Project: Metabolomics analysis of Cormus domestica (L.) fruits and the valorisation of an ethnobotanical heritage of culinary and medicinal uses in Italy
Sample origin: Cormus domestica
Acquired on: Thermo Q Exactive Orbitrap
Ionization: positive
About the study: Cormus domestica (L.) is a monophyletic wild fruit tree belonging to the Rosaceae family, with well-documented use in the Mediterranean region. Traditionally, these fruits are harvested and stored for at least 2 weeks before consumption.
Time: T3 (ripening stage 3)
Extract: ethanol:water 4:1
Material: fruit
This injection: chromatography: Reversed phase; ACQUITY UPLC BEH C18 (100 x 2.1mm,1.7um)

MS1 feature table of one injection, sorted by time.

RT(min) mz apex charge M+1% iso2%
4.37 331.1021 3.7e6 1 15 -
4.37 290.1597 3.7e6 1 14 -
4.37 363.1622 2.0e6 1 15 -
4.37 73.0647 1.9e6 - - -
4.37 353.0841 1.9e6 1 16 -
4.37 327.2011 1.5e6 - - -
4.37 273.1331 1.4e6 - - -
4.37 358.2069 1.3e6 - - -
4.37 245.1858 1.2e6 - - -
4.37 304.2117 1.1e6 - - -
4.37 143.0337 1.7e6 - - -
4.38 137.0596 1.6e6 - - -
4.39 257.1381 6.9e6 1 13 -
4.39 436.2174 2.0e6 1 21 -
4.39 163.0388 2.6e6 1 10 -
4.39 377.0841 1.1e6 - - -
4.40 253.1044 3.7e6 1 13 -
4.40 239.0887 3.1e6 1 10 -
4.40 276.1804 1.7e6 - - -
4.40 234.1334 1.6e6 - - -
4.41 169.0858 6.7e6 1 8 -
4.41 290.1961 6.3e6 1 13 -
4.41 262.1648 3.0e6 1 11 -
4.41 245.1382 2.5e6 - - -
4.41 195.0987 1.5e6 - - -
4.41 492.3518 1.2e6 1 28 -
4.41 322.1736 1.2e6 - - -
4.41 127.0751 1.2e6 - - -
4.41 283.0941 1.1e6 - - -
4.41 185.1144 7.4e6 1 9 -
4.41 470.3698 2.0e6 1 24 -
4.41 127.1116 1.7e6 - - -
4.41 143.0337 1.7e6 - - -
4.41 129.0908 1.6e6 - - -
4.42 145.1222 1.6e6 - - -
4.42 183.0624 9.4e5 - - -
4.43 209.1146 8.3e6 1 11 -
4.43 389.1780 3.4e6 1 21 -
4.44 355.1022 1.1e6 - - -
4.44 293.1470 2.2e6 1 13 -
